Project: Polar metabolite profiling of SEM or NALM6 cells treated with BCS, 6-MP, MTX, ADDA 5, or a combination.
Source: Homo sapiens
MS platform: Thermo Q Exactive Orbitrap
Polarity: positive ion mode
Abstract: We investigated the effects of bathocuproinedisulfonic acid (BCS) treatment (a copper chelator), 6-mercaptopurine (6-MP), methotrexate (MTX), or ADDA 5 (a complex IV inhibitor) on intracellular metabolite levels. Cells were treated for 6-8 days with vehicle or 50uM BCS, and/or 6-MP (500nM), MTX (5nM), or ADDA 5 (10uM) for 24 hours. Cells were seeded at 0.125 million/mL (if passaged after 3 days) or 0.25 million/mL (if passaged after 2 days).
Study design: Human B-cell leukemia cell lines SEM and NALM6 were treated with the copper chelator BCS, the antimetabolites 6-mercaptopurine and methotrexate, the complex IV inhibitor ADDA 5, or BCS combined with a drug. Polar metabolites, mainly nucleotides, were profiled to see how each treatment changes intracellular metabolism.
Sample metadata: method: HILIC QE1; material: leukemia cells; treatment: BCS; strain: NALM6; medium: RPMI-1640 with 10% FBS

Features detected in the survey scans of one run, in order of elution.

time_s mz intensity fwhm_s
344 316.042 9.0e4 14
344 215.139 8.3e4 13
344 260.185 6.2e4 14
344 312.126 6.2e4 8
344 142.086 5.0e4 16
345 435.219 3.9e5 70
345 228.232 1.1e5 32
345 118.065 6.8e4 10
347 240.109 6.5e5 29
347 336.139 3.0e5 16
347 397.145 2.7e5 30
347 804.942 2.2e5 27
347 408.971 1.8e5 34
347 134.081 1.6e5 19
347 116.064 1.6e5 18
347 305.141 1.0e5 45
347 174.127 1.0e5 51
347 100.082 9.0e4 13
348 242.124 4.2e5 22
348 116.066 4.1e5 6
348 118.075 2.9e5 32
348 456.916 8.4e4 18
348 118.077 7.5e4 14
348 199.039 7.4e4 21
348 172.141 7.3e4 19
348 318.129 6.2e4 13
350 116.076 2.2e5 16
352 166.072 8.2e5 21
352 146.117 9.2e4 14
353 116.067 3.6e5 19
353 157.097 1.6e5 26
353 173.165 1.2e5 13
353 169.097 9.5e4 45
353 348.064 8.2e4 6
353 158.165 5.5e4 11
355 228.086 2.9e5 18
355 146.165 1.3e5 11
355 363.139 8.7e4 14
355 244.088 7.7e4 13
356 121.081 2.4e5 34
356 320.078 1.6e5 11
356 200.996 1.4e5 21
356 155.974 1.2e5 14
356 95.060 1.0e5 19
356 157.133 7.7e4 11
356 433.330 7.6e4 26
356 293.105 5.9e4 11
358 197.000 6.8e5 19
358 181.028 5.4e5 43
358 229.154 4.7e5 22
358 140.002 1.3e5 29
358 199.999 1.0e5 19
358 139.988 8.5e4 8
358 288.118 8.0e4 16
358 595.243 6.2e4 18
360 518.256 5.7e5 64
360 199.001 3.1e5 22
360 278.074 2.3e5 19
360 165.051 1.5e5 24
360 525.280 1.1e5 27
361 120.060 2.3e5 14
363 298.053 3.3e5 14
363 242.113 2.7e5 22
363 297.069 2.6e5 21
363 453.161 1.6e5 6
364 361.123 9.3e5 11
364 239.066 8.7e5 48
364 271.092 7.5e5 14
364 116.075 5.0e5 27
364 124.080 4.6e5 10
364 286.103 4.6e5 19
364 433.108 4.5e5 19
364 391.134 4.4e5 11
364 385.087 4.4e5 16
364 328.077 4.1e5 16
364 372.139 4.0e5 11
364 120.070 3.8e5 19
364 261.144 3.5e5 11
364 124.049 3.2e5 14
364 187.107 3.2e5 13
364 177.065 3.1e5 51
364 186.039 2.6e5 16
364 291.082 2.3e5 21
364 124.078 2.0e5 6
364 328.063 1.9e5 10
364 253.081 1.8e5 5
366 211.071 9.1e5 18
366 245.076 8.8e5 18
366 277.102 8.6e5 11
366 344.108 7.9e5 14
366 347.108 7.9e5 13
366 103.039 7.9e5 24
366 452.075 7.5e5 13
366 233.065 7.3e5 21
366 228.061 7.0e5 16
366 215.055 5.5e5 27
366 124.063 5.3e5 13
366 279.058 4.8e5 18
366 124.099 4.6e5 10
366 419.129 4.6e5 18
